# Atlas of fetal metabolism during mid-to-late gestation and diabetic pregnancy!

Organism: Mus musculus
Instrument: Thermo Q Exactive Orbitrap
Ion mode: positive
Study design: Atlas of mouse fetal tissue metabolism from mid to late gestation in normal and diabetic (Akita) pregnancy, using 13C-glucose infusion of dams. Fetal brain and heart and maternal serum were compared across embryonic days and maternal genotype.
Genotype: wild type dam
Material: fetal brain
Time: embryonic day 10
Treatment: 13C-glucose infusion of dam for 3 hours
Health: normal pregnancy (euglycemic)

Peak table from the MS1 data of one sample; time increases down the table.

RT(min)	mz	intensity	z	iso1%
22.90	147.0799	8.9e3	-	-
22.90	192.1589	8.9e3	-	-
22.96	400.2426	2.3e5	1	20
22.96	238.1792	1.3e5	1	14
22.96	117.0698	1.1e5	-	-
22.96	383.2160	1.0e5	1	23
22.96	250.1793	8.8e4	1	16
22.96	158.1535	7.7e4	-	-
22.96	330.1686	6.1e4	-	-
22.96	200.2004	5.4e4	-	-
22.96	405.1980	5.1e4	-	-
22.96	200.1639	4.8e4	-	-
22.96	190.0493	4.3e4	-	-
22.96	220.1688	4.2e4	-	-
22.96	428.8894	4.2e4	-	-
22.96	215.0934	4.2e4	-	-
22.96	214.1794	3.6e4	-	-
22.96	355.3667	3.6e4	-	-
22.96	186.1848	3.3e4	-	-
22.96	300.2885	3.3e4	-	-
22.96	423.2473	3.0e4	-	-
22.96	330.2162	2.9e4	-	-
22.96	680.4776	2.7e4	1	48
22.96	256.2259	2.7e4	-	-
22.96	353.2056	2.5e4	-	-
22.96	196.0800	2.5e4	-	-
22.96	370.2321	2.5e4	-	-
22.96	231.1156	2.3e4	-	-
22.96	214.2159	2.3e4	-	-
22.96	242.2468	2.3e4	-	-
22.96	198.1847	2.2e4	-	-
22.96	327.0767	2.0e4	-	-
22.96	216.1952	2.0e4	-	-
22.96	241.0849	2.0e4	-	-
22.96	251.1746	1.9e4	-	-
22.96	375.9359	1.9e4	-	-
22.96	177.1268	1.8e4	-	-
22.96	219.0980	1.8e4	-	-
22.96	331.0008	1.8e4	-	-
22.96	161.0956	1.8e4	-	-
22.96	286.2731	1.7e4	-	-
22.96	225.1952	1.7e4	-	-
22.96	91.0539	1.6e4	-	-
22.96	335.1563	1.6e4	-	-
22.96	162.1120	1.6e4	-	-
22.96	336.1793	1.5e4	-	-
22.96	234.1846	1.5e4	-	-
22.96	174.1484	1.5e4	-	-
22.96	270.2782	1.5e4	-	-
22.96	163.0748	1.5e4	-	-
22.96	232.1899	1.5e4	-	-
22.96	223.1683	1.5e4	-	-
22.96	224.2003	1.4e4	-	-
22.96	193.1581	1.4e4	-	-
22.96	299.3044	1.4e4	-	-
22.96	242.2104	1.3e4	-	-
22.96	149.0593	1.2e4	-	-
22.96	340.0398	1.2e4	-	-
22.96	137.1321	1.1e4	-	-
22.96	170.1535	1.0e4	-	-
22.96	354.0342	9.5e3	-	-
22.96	214.1427	9.4e3	-	-
22.96	185.1279	9.3e3	-	-
22.96	331.2005	8.8e3	-	-
22.96	135.1165	8.6e3	-	-
22.96	119.0854	8.2e3	-	-
23.01	236.0730	2.6e5	1	12
23.01	237.1953	2.5e5	1	16
23.01	249.1952	1.3e5	1	17
23.01	256.2625	1.2e5	1	18
23.01	219.0466	8.2e4	-	-
23.01	169.1330	7.6e4	-	-
23.01	181.1329	5.5e4	-	-
23.01	172.1690	4.9e4	-	-
23.01	210.1849	4.0e4	-	-
23.01	151.0862	3.7e4	-	-
23.01	188.9571	3.6e4	-	-
23.01	190.9567	3.1e4	-	-
23.01	180.1013	2.5e4	-	-
23.01	261.1586	2.4e4	-	-
23.01	284.2936	2.4e4	-	-
23.01	165.1017	2.3e4	-	-
23.01	156.1379	1.8e4	-	-
23.01	194.1534	1.6e4	-	-
23.01	182.1170	1.6e4	-	-
23.01	230.1168	1.6e4	-	-
23.01	226.1216	1.6e4	-	-
23.01	433.3550	1.6e4	-	-
23.01	616.1743	1.5e4	-	-
23.01	154.1222	1.5e4	-	-
23.01	310.3091	1.4e4	-	-
23.01	260.0729	1.1e4	-	-
23.01	168.1378	1.1e4	-	-
23.01	166.1222	1.1e4	-	-
23.01	164.1065	8.9e3	-	-
23.07	220.1324	9.8e4	1	14
23.07	236.2001	2.4e4	-	-
23.07	212.0142	2.2e4	-	-
23.07	195.1850	2.0e4	-	-
23.07	181.1693	1.8e4	-	-
23.07	250.9869	1.6e4	-	-
23.07	162.0908	1.6e4	-	-
23.12	202.1221	8.8e4	1	13
23.12	158.0960	3.8e4	-	-
23.12	184.9195	7.7e3	-	-
23.12	221.0733	6.4e3	-	-
23.18	246.2418	2.3e5	1	13
23.18	218.2107	6.9e4	-	-
23.18	226.1584	2.0e4	-	-
23.18	195.1125	1.2e4	-	-
23.18	230.9157	9.6e3	-	-
23.18	219.1485	8.3e3	-	-
23.23	122.0599	4.5e4	-	-
23.23	144.0804	2.1e4	-	-
23.23	184.1690	1.9e4	-	-
23.23	224.9073	6.7e3	-	-
23.23	400.8860	6.5e3	-	-
23.23	234.0891	6.2e3	-	-
23.23	249.9599	4.6e3	-	-
23.29	138.0658	1.7e4	-	-
23.29	198.0546	1.1e4	-	-
23.29	180.0802	7.2e3	-	-
23.29	147.0548	7.2e3	-	-
23.29	196.1252	5.3e3	-	-
23.29	194.1284	4.5e3	-	-
23.29	113.0597	4.3e3	-	-
23.41	136.1117	1.0e4	-	-
23.41	210.9295	7.8e3	-	-
23.41	166.9655	4.0e3	-	-
23.47	208.9339	1.9e4	-	-
23.47	642.6006	5.4e3	-	-
23.53	298.3456	7.1e3	-	-
23.53	151.0320	5.5e3	-	-
23.53	420.0204	4.6e3	-	-
23.53	170.0809	3.8e3	-	-
23.59	164.9701	1.1e4	-	-
23.59	181.9965	1.0e4	-	-
23.65	212.1743	1.9e4	-	-
23.65	270.3142	7.6e3	-	-
23.65	156.9902	7.5e3	-	-
23.71	183.9920	4.5e3	-	-
23.77	154.9898	6.5e4	-	-
23.77	178.9856	5.3e4	-	-
23.77	242.2831	2.6e4	1	17
23.77	196.0163	2.3e4	-	-
23.77	180.9811	2.0e4	-	-
23.77	186.9519	1.7e4	-	-
23.77	169.0014	1.6e4	-	-
23.77	147.0760	1.0e4	-	-
23.77	216.9785	8.6e3	-	-
23.77	113.9636	8.0e3	-	-
23.77	212.0240	7.3e3	-	-
23.83	193.0013	1.1e5	-	-
23.83	214.2521	2.0e4	-	-
23.83	202.9629	1.2e4	-	-
23.83	198.0076	7.0e3	-	-
23.83	308.0897	4.4e3	-	-
23.83	138.0909	4.0e3	-	-
23.83	218.1095	4.0e3	-	-
23.89	209.0122	6.0e3	-	-
23.89	366.0724	5.7e3	-	-
23.89	151.9743	4.1e3	-	-
23.95	194.9967	4.2e4	-	-
23.95	200.9675	3.0e4	-	-
23.95	139.9875	4.8e3	-	-
23.95	315.1479	4.2e3	-	-
23.95	157.1331	4.0e3	-	-
24.01	214.9829	2.2e4	-	-
24.01	210.0277	1.6e4	-	-
24.01	207.0169	1.6e4	-	-
24.01	194.0046	7.6e3	-	-
24.01	181.0139	5.3e3	-	-
24.01	223.1682	4.5e3	-	-
24.07	196.0122	1.5e4	-	-
24.07	196.9944	5.8e3	-	-
24.07	170.9968	5.7e3	-	-
24.07	216.9415	4.0e3	-	-
24.13	373.0231	5.2e3	-	-
24.13	242.1741	4.2e3	-	-
24.19	322.0352	5.6e3	-	-
24.19	391.9588	4.5e3	-	-
24.19	111.0805	3.7e3	-	-
24.25	244.2623	6.3e3	-	-
24.31	183.0170	4.7e3	-	-
24.31	155.0809	4.0e3	-	-
24.37	220.1767	6.3e3	-	-
24.37	164.1066	3.9e3	-	-
24.37	139.0861	3.8e3	-	-
24.43	241.2154	4.3e3	-	-
24.50	212.0715	1.0e4	-	-
24.56	231.1582	4.3e3	-	-
24.61	136.1117	4.6e3	-	-
24.61	344.2257	4.1e3	-	-
24.67	268.1530	4.1e3	-	-
24.74	194.1532	9.6e3	-	-
24.74	239.2359	4.1e3	-	-
24.79	171.1199	6.2e3	-	-
24.79	258.2781	5.7e3	-	-
24.79	257.0985	4.8e3	-	-
24.79	230.1297	4.7e3	-	-
